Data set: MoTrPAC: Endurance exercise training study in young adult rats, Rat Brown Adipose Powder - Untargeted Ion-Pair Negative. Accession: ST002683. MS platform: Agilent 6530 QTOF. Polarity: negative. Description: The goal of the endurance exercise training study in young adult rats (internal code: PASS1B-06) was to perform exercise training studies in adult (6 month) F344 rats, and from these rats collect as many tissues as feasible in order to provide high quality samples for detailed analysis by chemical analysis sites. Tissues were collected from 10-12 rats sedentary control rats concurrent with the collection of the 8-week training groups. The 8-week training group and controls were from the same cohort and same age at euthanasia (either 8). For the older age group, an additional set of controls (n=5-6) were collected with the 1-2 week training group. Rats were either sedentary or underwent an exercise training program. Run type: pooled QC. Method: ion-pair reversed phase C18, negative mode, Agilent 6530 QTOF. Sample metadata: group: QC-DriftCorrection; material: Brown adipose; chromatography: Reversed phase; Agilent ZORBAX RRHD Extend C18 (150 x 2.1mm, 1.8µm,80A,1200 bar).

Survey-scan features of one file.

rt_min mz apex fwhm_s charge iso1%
14.95 435.211 4.6e3 5 - -
14.95 740.255 2.6e3 5 - -
14.95 825.232 2.2e3 6 - -
14.95 567.328 2.0e3 5 - -
14.97 826.470 7.3e3 5 1 43
14.97 755.212 6.6e3 5 1 37
14.97 953.494 5.6e3 4 1 48
14.97 840.187 4.7e3 5 - -
14.97 411.242 4.2e3 6 1 30
14.97 485.325 4.2e3 6 - -
14.97 482.349 3.9e3 6 1 35
14.97 848.451 3.1e3 5 1 57
14.97 925.165 2.5e3 5 - -
14.97 205.083 2.4e3 5 - -
14.97 1038.471 2.3e3 7 1 86
14.99 670.233 9.1e3 6 1 35
14.99 1148.654 9.0e3 4 1 59
14.99 945.231 6.9e3 6 1 30
14.99 687.324 5.0e3 8 1 33
14.99 1128.587 4.6e3 4 1 52
14.99 1030.209 4.4e3 6 - -
14.99 684.349 4.1e3 5 1 42
14.99 1001.564 2.9e3 4 - -
14.99 1115.186 2.5e3 8 - -
14.99 854.502 2.2e3 5 1 58
15.00 741.246 8.8e3 5 1 32
15.00 1114.623 4.9e3 5 - -
15.00 826.224 4.1e3 6 - -
15.00 455.271 2.8e3 4 - -
15.00 911.200 2.7e3 5 - -
15.00 213.186 2.4e3 5 - -
15.02 655.421 9.4e3 5 1 46
15.02 543.307 8.3e3 5 - -
15.02 1090.622 7.4e3 4 - -
15.02 646.234 6.7e3 6 1 26
15.02 557.362 6.4e3 6 1 38
15.02 1091.641 4.3e3 5 - -
15.02 540.331 4.1e3 6 - -
15.02 1104.587 4.1e3 4 1 62
15.02 620.358 2.8e3 5 - -
